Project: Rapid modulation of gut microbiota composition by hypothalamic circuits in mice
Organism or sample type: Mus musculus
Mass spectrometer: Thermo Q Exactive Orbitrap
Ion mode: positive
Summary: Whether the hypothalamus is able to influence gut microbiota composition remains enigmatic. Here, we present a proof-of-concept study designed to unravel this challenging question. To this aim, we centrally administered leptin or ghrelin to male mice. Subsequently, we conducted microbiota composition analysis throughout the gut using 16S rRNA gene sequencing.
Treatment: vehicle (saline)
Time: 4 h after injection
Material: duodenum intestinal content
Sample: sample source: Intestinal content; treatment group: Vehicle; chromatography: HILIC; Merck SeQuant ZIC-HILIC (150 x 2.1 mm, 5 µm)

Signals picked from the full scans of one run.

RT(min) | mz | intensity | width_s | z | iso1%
11.63 | 83.0577 | 3.9e5 | 38 | - | -
11.63 | 204.0356 | 3.8e5 | 16 | - | -
11.63 | 269.9932 | 3.7e5 | 13 | - | -
11.63 | 528.0093 | 3.2e5 | 10 | - | -
11.63 | 90.9997 | 2.9e5 | 16 | - | -
11.63 | 90.9726 | 2.8e5 | 19 | - | -
11.63 | 82.0264 | 2.8e5 | 19 | - | -
11.63 | 648.8915 | 2.5e5 | 16 | - | -
11.63 | 216.9225 | 1.9e5 | 16 | - | -
11.63 | 135.0028 | 1.9e5 | 16 | - | -
11.63 | 272.0229 | 1.9e5 | 16 | - | -
11.63 | 716.8793 | 1.8e5 | 16 | - | -
11.63 | 90.9717 | 1.7e5 | 13 | - | -
11.63 | 176.0658 | 1.7e5 | 13 | - | -
11.63 | 337.9808 | 1.4e5 | 19 | - | -
11.63 | 133.0002 | 1.1e5 | 13 | - | -
11.63 | 243.9414 | 1.1e5 | 25 | - | -
11.63 | 704.8669 | 9.9e4 | 13 | - | -
11.63 | 162.0500 | 8.8e4 | 19 | - | -
11.63 | 83.0216 | 8.6e4 | 22 | - | -
11.63 | 115.0724 | 7.8e4 | 16 | - | -
11.63 | 134.1085 | 7.4e4 | 93 | - | -
11.63 | 473.9555 | 7.3e4 | 16 | - | -
11.63 | 185.1285 | 7.0e4 | 38 | - | -
11.69 | 348.0700 | 8.4e5 | 41 | - | -
11.69 | 146.0188 | 3.4e5 | 19 | - | -
11.69 | 105.0141 | 2.7e5 | 19 | - | -
11.69 | 217.1045 | 1.5e5 | 25 | - | -
11.69 | 177.0746 | 1.2e5 | 16 | - | -
11.74 | 64.0179 | 7.5e5 | 22 | - | -
11.74 | 132.1124 | 7.6e4 | 25 | - | -
11.74 | 167.1178 | 6.6e4 | 115 | - | -
11.79 | 230.0956 | 1.3e6 | 13 | 1 | 11
11.79 | 252.0775 | 7.2e5 | 13 | - | -
11.79 | 114.0621 | 5.0e5 | 35 | - | -
11.79 | 83.0811 | 1.4e5 | 25 | - | -
11.79 | 175.9542 | 8.7e4 | 25 | - | -
11.85 | 72.0809 | 1.1e6 | 41 | 1 | 5
11.85 | 369.0066 | 3.3e5 | 13 | - | -
11.85 | 150.0760 | 2.3e5 | 32 | - | -
11.85 | 83.0401 | 1.9e5 | 48 | - | -
11.85 | 148.0738 | 1.8e5 | 16 | - | -
11.85 | 325.0427 | 1.6e5 | 16 | - | -
11.85 | 156.1383 | 8.7e4 | 240 | - | -
11.85 | 192.0743 | 8.7e4 | 19 | - | -
11.85 | 74.0713 | 8.6e4 | 73 | - | -
11.85 | 135.0916 | 7.2e4 | 115 | - | -
11.85 | 172.1331 | 6.9e4 | 60 | - | -
11.90 | 77.0364 | 4.4e5 | 13 | - | -
11.90 | 83.0580 | 4.4e5 | 57 | - | -
11.90 | 107.9668 | 1.7e5 | 16 | - | -
11.90 | 146.1652 | 1.7e5 | 35 | - | -
11.90 | 164.0918 | 1.6e5 | 45 | - | -
11.90 | 173.0784 | 1.5e5 | 102 | - | -
11.90 | 166.0804 | 1.3e5 | 16 | - | -
11.90 | 502.4978 | 1.3e5 | 108 | - | -
11.90 | 140.0681 | 1.3e5 | 32 | - | -
11.90 | 209.0920 | 1.1e5 | 227 | - | -
11.90 | 105.0740 | 1.0e5 | 134 | - | -
11.90 | 115.0726 | 1.0e5 | 48 | - | -
11.90 | 209.9459 | 9.7e4 | 16 | - | -
11.90 | 101.0710 | 8.7e4 | 73 | - | -
11.90 | 142.1168 | 8.6e4 | 195 | - | -
11.90 | 610.5392 | 7.8e4 | 32 | - | -
11.90 | 178.9927 | 6.8e4 | 16 | - | -
11.95 | 76.0417 | 8.1e5 | 13 | - | -
11.95 | 76.0424 | 2.2e5 | 16 | - | -
11.95 | 300.2892 | 6.4e4 | 96 | - | -
11.95 | 222.1346 | 5.1e4 | 54 | - | -
12.00 | 177.0246 | 1.8e6 | 13 | - | -
12.00 | 79.9897 | 1.5e6 | 10 | - | -
12.00 | 150.0138 | 1.5e6 | 10 | - | -
12.00 | 123.0553 | 1.2e6 | 22 | - | -
12.00 | 170.0923 | 7.8e5 | 41 | 1 | 8
12.00 | 191.1026 | 7.8e5 | 13 | - | -
12.00 | 166.0532 | 6.6e5 | 13 | - | -
12.00 | 87.0553 | 2.4e5 | 13 | - | -
12.00 | 372.3104 | 2.3e5 | 169 | - | -
12.00 | 333.1763 | 1.4e5 | 25 | - | -
12.00 | 217.1546 | 1.1e5 | 22 | - | -
12.00 | 130.1086 | 9.7e4 | 76 | - | -
12.00 | 204.1343 | 9.0e4 | 41 | - | -
12.00 | 146.0600 | 6.5e4 | 99 | - | -
12.00 | 348.3103 | 5.9e4 | 96 | - | -
12.00 | 109.0761 | 5.9e4 | 57 | - | -
12.00 | 98.0713 | 5.8e4 | 19 | - | -
12.00 | 184.1080 | 4.8e4 | 22 | - | -
12.00 | 156.1018 | 4.0e4 | 22 | - | -
12.06 | 110.0570 | 1.7e6 | 13 | - | -
12.06 | 203.1026 | 1.4e6 | 10 | - | -
12.06 | 88.0393 | 8.2e5 | 19 | - | -
12.06 | 173.0209 | 6.5e5 | 10 | - | -
12.06 | 60.0447 | 5.0e5 | 16 | - | -
12.06 | 367.1432 | 4.1e5 | 13 | - | -
12.06 | 358.1918 | 3.7e5 | 10 | 2 | 39
12.06 | 116.0341 | 3.4e5 | 13 | - | -
12.06 | 467.2976 | 2.9e5 | 10 | - | -
12.06 | 715.3772 | 2.4e5 | 13 | - | -
12.06 | 327.1659 | 2.4e5 | 29 | - | -
12.06 | 341.1817 | 2.1e5 | 22 | - | -
12.06 | 216.9848 | 2.0e5 | 13 | - | -
12.06 | 195.0028 | 1.5e5 | 10 | - | -
12.06 | 179.1035 | 1.2e5 | 35 | - | -
12.06 | 190.0475 | 1.2e5 | 10 | - | -
12.06 | 347.1920 | 1.2e5 | 13 | - | -
12.06 | 98.9842 | 1.1e5 | 13 | - | -
12.06 | 119.0820 | 9.5e4 | 16 | - | -
12.06 | 598.3189 | 8.6e4 | 13 | - | -
12.06 | 97.0760 | 7.4e4 | 54 | - | -
12.06 | 133.0737 | 7.1e4 | 86 | - | -
12.06 | 118.0815 | 6.6e4 | 32 | - | -
12.06 | 63.0637 | 3.9e4 | 16 | - | -
12.11 | 117.0658 | 6.8e5 | 35 | - | -
12.11 | 139.0552 | 4.6e5 | 13 | - | -
12.11 | 178.0086 | 4.2e5 | 16 | - | -
12.11 | 61.0287 | 2.3e5 | 13 | - | -
12.11 | 106.0685 | 1.1e5 | 96 | - | -
12.16 | 349.1714 | 2.6e5 | 13 | - | -
12.16 | 568.2910 | 2.5e5 | 16 | - | -
12.16 | 507.2408 | 1.9e5 | 13 | - | -
12.16 | 166.0803 | 1.3e5 | 22 | - | -
12.16 | 572.3404 | 1.2e5 | 13 | - | -
12.16 | 121.0761 | 6.2e4 | 86 | - | -
12.16 | 402.1981 | 4.7e4 | 29 | - | -
12.22 | 244.1290 | 7.4e5 | 13 | - | -
12.22 | 221.1131 | 4.5e5 | 19 | - | -
12.22 | 121.0648 | 3.0e5 | 73 | - | -
12.22 | 120.1019 | 2.8e5 | 64 | - | -
12.22 | 369.2129 | 8.6e4 | 16 | - | -
12.22 | 123.0992 | 7.7e4 | 61 | - | -
12.22 | 787.6016 | 6.0e4 | 70 | - | -
12.22 | 102.1278 | 5.8e4 | 92 | - | -
12.22 | 172.1080 | 5.5e4 | 86 | - | -
12.27 | 218.1134 | 3.5e5 | 13 | - | -
12.27 | 158.9640 | 2.0e5 | 26 | - | -
12.27 | 152.0220 | 1.9e5 | 58 | - | -
12.27 | 126.0219 | 1.2e5 | 29 | - | -
12.27 | 304.1499 | 9.1e4 | 16 | - | -
12.27 | 759.5714 | 8.2e4 | 35 | - | -
12.27 | 782.5672 | 7.9e4 | 80 | - | -
12.27 | 209.9460 | 6.2e4 | 26 | - | -
12.27 | 504.2803 | 4.9e4 | 13 | - | -
12.27 | 171.1128 | 4.6e4 | 38 | - | -
12.27 | 409.3139 | 4.4e4 | 51 | - | -
12.27 | 199.1078 | 4.2e4 | 54 | - | -
12.32 | 122.0844 | 1.8e6 | 67 | - | -
12.32 | 79.9898 | 1.3e6 | 45 | - | -
12.32 | 72.0809 | 1.0e6 | 19 | - | -
12.32 | 132.0966 | 2.3e5 | 38 | - | -
12.32 | 132.0985 | 2.1e5 | 29 | - | -
12.32 | 249.1077 | 1.4e5 | 13 | - | -
12.32 | 118.0818 | 1.0e5 | 42 | - | -
12.32 | 148.9935 | 6.8e4 | 19 | - | -
12.32 | 92.1102 | 6.4e4 | 45 | - | -
12.32 | 87.0999 | 6.0e4 | 26 | - | -
12.32 | 533.3253 | 5.7e4 | 22 | - | -
12.32 | 137.0710 | 4.7e4 | 45 | - | -
12.32 | 532.3236 | 4.5e4 | 22 | - | -
12.32 | 238.0992 | 4.3e4 | 26 | - | -
12.32 | 146.0964 | 3.8e4 | 22 | - | -
12.38 | 137.0458 | 1.6e6 | 26 | - | -
12.38 | 100.0757 | 1.5e6 | 42 | - | -
12.38 | 123.0552 | 1.2e6 | 38 | - | -
12.38 | 319.1608 | 7.6e5 | 13 | - | -
12.38 | 341.1428 | 3.2e5 | 10 | - | -
12.38 | 437.1336 | 1.9e5 | 10 | - | -
12.38 | 407.2650 | 1.6e5 | 19 | - | -
12.38 | 425.2505 | 1.6e5 | 13 | - | -
12.38 | 114.0912 | 1.4e5 | 92 | - | -
12.38 | 153.1021 | 8.7e4 | 89 | - | -
12.38 | 114.0756 | 8.3e4 | 67 | - | -
12.38 | 130.0610 | 5.1e4 | 70 | - | -
12.43 | 205.0818 | 2.7e5 | 16 | - | -
12.43 | 229.1181 | 9.0e4 | 22 | - | -
12.43 | 86.0236 | 4.5e4 | 19 | - | -
12.48 | 177.0869 | 1.8e6 | 16 | 1 | 6
12.48 | 247.1650 | 2.7e5 | 19 | - | -
12.48 | 528.2294 | 2.0e5 | 13 | - | -
12.48 | 89.0708 | 1.5e5 | 67 | - | -
12.48 | 435.2709 | 1.1e5 | 13 | - | -
12.48 | 390.1976 | 6.5e4 | 26 | - | -
12.54 | 640.4389 | 6.1e5 | 13 | 1 | 37
12.54 | 388.1822 | 3.1e5 | 13 | - | -
12.54 | 410.1641 | 2.4e5 | 13 | - | -
12.54 | 230.1133 | 2.3e5 | 13 | - | -
12.54 | 204.0866 | 1.9e5 | 16 | - | -
12.54 | 333.1402 | 1.8e5 | 10 | - | -
12.54 | 569.3264 | 1.1e5 | 13 | - | -
12.54 | 469.2763 | 1.1e5 | 19 | - | -
12.54 | 336.1647 | 1.0e5 | 13 | - | -
12.54 | 68.0496 | 5.1e4 | 77 | - | -
12.59 | 72.0809 | 9.2e5 | 26 | - | -
12.59 | 401.2866 | 4.3e5 | 19 | 1 | 19
12.59 | 113.0709 | 3.2e5 | 45 | - | -
12.59 | 123.0990 | 7.8e4 | 48 | - | -
12.59 | 78.0460 | 5.8e4 | 73 | - | -
12.59 | 114.1276 | 4.9e4 | 51 | - | -
12.64 | 114.0342 | 3.1e5 | 35 | - | -
12.64 | 97.0635 | 4.8e4 | 64 | - | -
12.64 | 109.0717 | 4.8e4 | 35 | - | -
12.64 | 199.1804 | 4.5e4 | 45 | - | -
12.64 | 83.0514 | 4.4e4 | 73 | - | -
12.64 | 185.0921 | 4.3e4 | 54 | - | -
12.70 | 79.9897 | 1.2e6 | 42 | - | -
12.70 | 114.0620 | 7.5e5 | 45 | - | -
12.70 | 129.1022 | 3.5e5 | 19 | - | -
12.70 | 146.1175 | 1.6e5 | 118 | - | -
12.70 | 166.0804 | 1.5e5 | 35 | - | -
12.70 | 139.0503 | 1.4e5 | 74 | - | -
12.70 | 155.0814 | 8.6e4 | 96 | - | -
12.70 | 136.0426 | 8.0e4 | 131 | - | -
12.70 | 208.1191 | 6.9e4 | 80 | - | -
12.70 | 213.1231 | 6.7e4 | 70 | - | -
12.70 | 96.0574 | 6.6e4 | 121 | - | -
12.70 | 181.0971 | 4.8e4 | 73 | - | -
12.70 | 172.0715 | 4.4e4 | 19 | - | -
12.70 | 158.0811 | 4.4e4 | 26 | - | -
12.70 | 154.0974 | 4.4e4 | 38 | - | -
12.70 | 127.0503 | 3.9e4 | 19 | - | -
12.75 | 453.2817 | 1.4e6 | 13 | 1 | 20
12.75 | 198.0525 | 9.6e5 | 13 | - | -
12.75 | 248.1238 | 4.6e5 | 13 | - | -
12.75 | 498.3398 | 4.6e5 | 16 | 1 | 24
12.75 | 146.0923 | 4.1e5 | 13 | - | -
12.75 | 121.0648 | 4.0e5 | 67 | - | -
12.75 | 148.0968 | 3.7e5 | 32 | - | -
12.75 | 610.3555 | 3.4e5 | 10 | - | -
12.75 | 397.1827 | 2.8e5 | 13 | - | -
12.75 | 122.0812 | 2.5e5 | 13 | - | -
12.75 | 758.5693 | 1.8e5 | 125 | - | -
12.75 | 249.6732 | 1.8e5 | 19 | - | -
12.75 | 264.0968 | 1.6e5 | 19 | - | -
12.75 | 489.2301 | 1.4e5 | 13 | - | -
12.75 | 260.0267 | 1.4e5 | 16 | - | -
12.75 | 153.0658 | 1.4e5 | 195 | - | -
12.75 | 227.1443 | 1.4e5 | 19 | - | -
12.75 | 180.1019 | 1.4e5 | 89 | - | -
12.75 | 305.1451 | 1.3e5 | 16 | - | -
12.75 | 461.2350 | 1.1e5 | 22 | - | -
12.75 | 190.1074 | 1.1e5 | 35 | - | -
12.75 | 181.0718 | 1.1e5 | 32 | - | -
12.75 | 517.8210 | 1.1e5 | 13 | - | -
12.75 | 382.2441 | 7.7e4 | 22 | - | -
12.75 | 210.1123 | 6.9e4 | 61 | - | -
12.75 | 154.0861 | 6.7e4 | 35 | - | -
12.75 | 183.0844 | 6.2e4 | 86 | - | -
12.75 | 188.1281 | 5.8e4 | 22 | - | -
12.75 | 172.0966 | 5.4e4 | 29 | - | -
12.75 | 154.0722 | 5.3e4 | 54 | - | -
12.75 | 131.0492 | 5.1e4 | 35 | - | -
12.75 | 400.3202 | 4.5e4 | 61 | - | -
12.75 | 192.0767 | 4.3e4 | 26 | - | -
12.75 | 117.0677 | 4.0e4 | 42 | - | -
12.75 | 174.1274 | 3.6e4 | 54 | - | -
12.80 | 234.1083 | 3.7e5 | 13 | - | -
12.80 | 113.1074 | 1.9e5 | 19 | - | -
12.80 | 111.0442 | 1.5e5 | 115 | - | -
12.80 | 278.1345 | 1.2e5 | 16 | - | -
12.80 | 125.1074 | 7.4e4 | 115 | - | -
12.80 | 333.1764 | 7.3e4 | 16 | - | -
12.80 | 458.3331 | 5.8e4 | 19 | - | -
12.80 | 182.0303 | 5.0e4 | 96 | - | -
12.80 | 145.9855 | 3.9e4 | 19 | - | -
12.80 | 163.0615 | 3.8e4 | 19 | - | -
12.86 | 276.1187 | 2.9e5 | 13 | - | -
12.86 | 386.1850 | 9.3e4 | 16 | - | -
12.86 | 162.0583 | 9.0e4 | 140 | - | -
12.91 | 74.0965 | 1.6e6 | 86 | - | -
12.91 | 114.0625 | 7.9e5 | 74 | 1 | 5
12.91 | 177.0869 | 6.1e5 | 16 | - | -
12.91 | 169.0971 | 4.2e5 | 29 | - | -
12.91 | 415.2910 | 2.6e5 | 22 | - | -
12.91 | 420.2087 | 2.3e5 | 19 | - | -
12.91 | 190.1436 | 1.1e5 | 89 | - | -
12.91 | 123.0996 | 8.1e4 | 32 | - | -
12.91 | 151.0865 | 6.7e4 | 45 | - | -
12.91 | 112.0758 | 6.2e4 | 102 | - | -
12.91 | 158.0963 | 5.3e4 | 83 | - | -
12.91 | 180.0873 | 5.2e4 | 35 | - | -
12.96 | 62.0603 | 1.7e6 | 89 | 1 | 3
12.96 | 207.0975 | 1.1e6 | 13 | - | -
12.96 | 141.1134 | 1.0e6 | 38 | - | -
12.96 | 144.9821 | 8.7e5 | 112 | - | -
12.96 | 142.9480 | 2.4e5 | 29 | - | -
12.96 | 132.1070 | 2.2e5 | 80 | - | -
12.96 | 142.1226 | 1.4e5 | 173 | - | -
12.96 | 152.0704 | 1.3e5 | 80 | - | -
12.96 | 120.0904 | 1.2e5 | 26 | - | -
12.96 | 77.0912 | 1.1e5 | 112 | - | -
12.96 | 100.1120 | 8.7e4 | 86 | - | -
12.96 | 132.1423 | 8.6e4 | 83 | - | -
12.96 | 119.0832 | 8.3e4 | 51 | - | -
12.96 | 92.1103 | 8.1e4 | 19 | - | -
12.96 | 167.0127 | 5.7e4 | 26 | - | -
12.96 | 166.0975 | 5.5e4 | 51 | - | -
12.96 | 146.0965 | 5.3e4 | 45 | - | -
12.96 | 335.1556 | 5.2e4 | 13 | - | -
12.96 | 100.0504 | 4.8e4 | 29 | - | -
12.96 | 95.0564 | 4.6e4 | 42 | - | -
13.02 | 358.2081 | 1.5e6 | 13 | 1 | 13
13.02 | 218.1134 | 1.1e6 | 10 | - | -
13.02 | 114.0622 | 7.8e5 | 57 | - | -
13.02 | 350.7335 | 7.3e5 | 13 | - | -
13.02 | 439.2660 | 6.5e5 | 16 | 1 | 21
13.02 | 700.4600 | 5.2e5 | 13 | - | -
13.02 | 266.1595 | 3.9e5 | 22 | - | -
13.02 | 114.0985 | 3.1e5 | 70 | - | -
13.02 | 240.0953 | 3.0e5 | 10 | - | -
13.02 | 421.2552 | 1.4e5 | 13 | - | -
13.02 | 252.1439 | 1.4e5 | 26 | - | -
13.02 | 110.0585 | 1.0e5 | 64 | - | -
13.02 | 131.1623 | 8.1e4 | 99 | - | -
13.02 | 300.2013 | 6.4e4 | 83 | - | -
13.02 | 222.1487 | 5.7e4 | 70 | - | -
13.02 | 256.1751 | 5.2e4 | 83 | - | -
13.02 | 310.3098 | 4.5e4 | 26 | - | -
13.02 | 184.1079 | 4.2e4 | 35 | - | -
13.02 | 90.0884 | 3.9e4 | 22 | - | -
13.02 | 355.3397 | 3.8e4 | 38 | - | -
13.02 | 159.1241 | 3.8e4 | 26 | - | -
13.07 | 133.0607 | 1.1e6 | 16 | - | -
13.07 | 114.0715 | 4.9e5 | 83 | - | -
13.07 | 373.2806 | 4.3e5 | 38 | 1 | 21
13.07 | 358.1718 | 4.0e5 | 13 | - | -
13.07 | 343.2083 | 2.5e5 | 16 | - | -
13.07 | 380.1535 | 2.1e5 | 13 | - | -
13.07 | 235.0923 | 2.1e5 | 19 | - | -
13.07 | 344.2275 | 8.5e4 | 118 | - | -
13.07 | 414.1978 | 8.2e4 | 16 | - | -
13.07 | 212.1491 | 6.8e4 | 80 | - | -
13.07 | 97.0396 | 6.4e4 | 118 | - | -
13.07 | 148.9934 | 5.3e4 | 22 | - | -
13.07 | 234.9563 | 4.8e4 | 13 | - | -
13.07 | 209.9460 | 4.7e4 | 26 | - | -
13.07 | 238.0992 | 4.5e4 | 32 | - | -
13.07 | 138.0662 | 4.5e4 | 29 | - | -
13.07 | 174.1237 | 4.4e4 | 48 | - | -
13.07 | 159.1128 | 4.2e4 | 22 | - | -
13.12 | 100.0757 | 1.6e6 | 42 | - | -
13.12 | 227.1249 | 1.4e6 | 51 | - | -
13.12 | 123.0552 | 1.3e6 | 32 | 1 | 9
13.12 | 114.0695 | 7.5e5 | 205 | - | -
13.12 | 146.9803 | 3.7e5 | 99 | - | -
13.12 | 282.2788 | 9.0e4 | 58 | - | -
13.12 | 444.3175 | 8.9e4 | 29 | - | -
13.12 | 469.2771 | 8.5e4 | 13 | - | -
13.12 | 150.0773 | 7.5e4 | 42 | - | -
13.12 | 415.1924 | 6.6e4 | 19 | - | -
13.12 | 373.3136 | 5.2e4 | 26 | - | -
13.12 | 141.9583 | 5.2e4 | 29 | - | -
13.12 | 186.0872 | 4.5e4 | 29 | - | -
13.12 | 615.3599 | 4.1e4 | 16 | - | -
13.12 | 127.0615 | 3.8e4 | 38 | - | -
13.18 | 204.0979 | 3.1e5 | 13 | - | -
13.18 | 177.1022 | 2.5e5 | 182 | - | -
13.18 | 419.2422 | 1.4e5 | 10 | - | -
13.18 | 387.2708 | 1.4e5 | 16 | - | -
13.18 | 430.3019 | 1.2e5 | 16 | - | -
13.18 | 103.0865 | 1.1e5 | 521 | - | -
13.18 | 319.1242 | 1.1e5 | 16 | - | -
13.18 | 132.1128 | 7.0e4 | 45 | - | -
13.18 | 114.0840 | 6.1e4 | 32 | - | -
13.18 | 158.9219 | 4.7e4 | 26 | - | -
13.18 | 224.1127 | 4.5e4 | 13 | - | -
13.18 | 269.1070 | 4.3e4 | 32 | - | -
13.23 | 104.0706 | 1.4e6 | 41 | - | -
13.23 | 248.1238 | 3.0e5 | 13 | - | -
13.23 | 107.9670 | 1.3e5 | 29 | - | -
13.23 | 114.0761 | 1.0e5 | 57 | - | -
13.23 | 110.0599 | 8.2e4 | 102 | - | -
13.28 | 375.2233 | 1.7e5 | 16 | - | -
13.28 | 228.1283 | 1.3e5 | 48 | - | -
13.28 | 156.0768 | 1.3e5 | 67 | - | -
13.28 | 242.6655 | 7.5e4 | 16 | - | -
13.28 | 228.1340 | 5.4e4 | 19 | - | -
13.28 | 202.1549 | 4.8e4 | 26 | - | -
13.28 | 192.1083 | 4.5e4 | 45 | - | -
13.34 | 540.3139 | 5.6e5 | 13 | - | -
13.34 | 108.0682 | 5.1e5 | 275 | - | -
13.34 | 601.3339 | 1.5e5 | 19 | - | -
13.34 | 484.3238 | 1.4e5 | 26 | - | -
13.34 | 160.1332 | 1.1e5 | 118 | - | -
13.34 | 195.0876 | 8.2e4 | 182 | - | -
13.34 | 380.3266 | 6.7e4 | 51 | - | -
13.34 | 81.0643 | 6.2e4 | 150 | - | -
13.34 | 107.0603 | 5.4e4 | 19 | - | -
13.39 | 106.0503 | 1.1e6 | 13 | - | -
13.39 | 66.0340 | 2.8e5 | 681 | - | -
13.39 | 83.0804 | 2.5e5 | 57 | - | -
13.39 | 291.1297 | 1.9e5 | 19 | - | -
13.39 | 114.0910 | 1.4e5 | 67 | - | -
13.39 | 455.2608 | 1.3e5 | 16 | - | -
13.39 | 173.1285 | 7.3e4 | 51 | - | -
13.39 | 86.0236 | 4.7e4 | 93 | - | -
13.44 | 104.1070 | 1.7e6 | 19 | 1 | 5
13.44 | 258.1284 | 1.4e6 | 16 | - | -
13.44 | 258.2189 | 1.2e6 | 13 | - | -
13.44 | 371.1686 | 7.9e5 | 19 | - | -
13.44 | 258.0839 | 5.1e5 | 13 | - | -
13.44 | 86.0964 | 4.2e5 | 70 | - | -
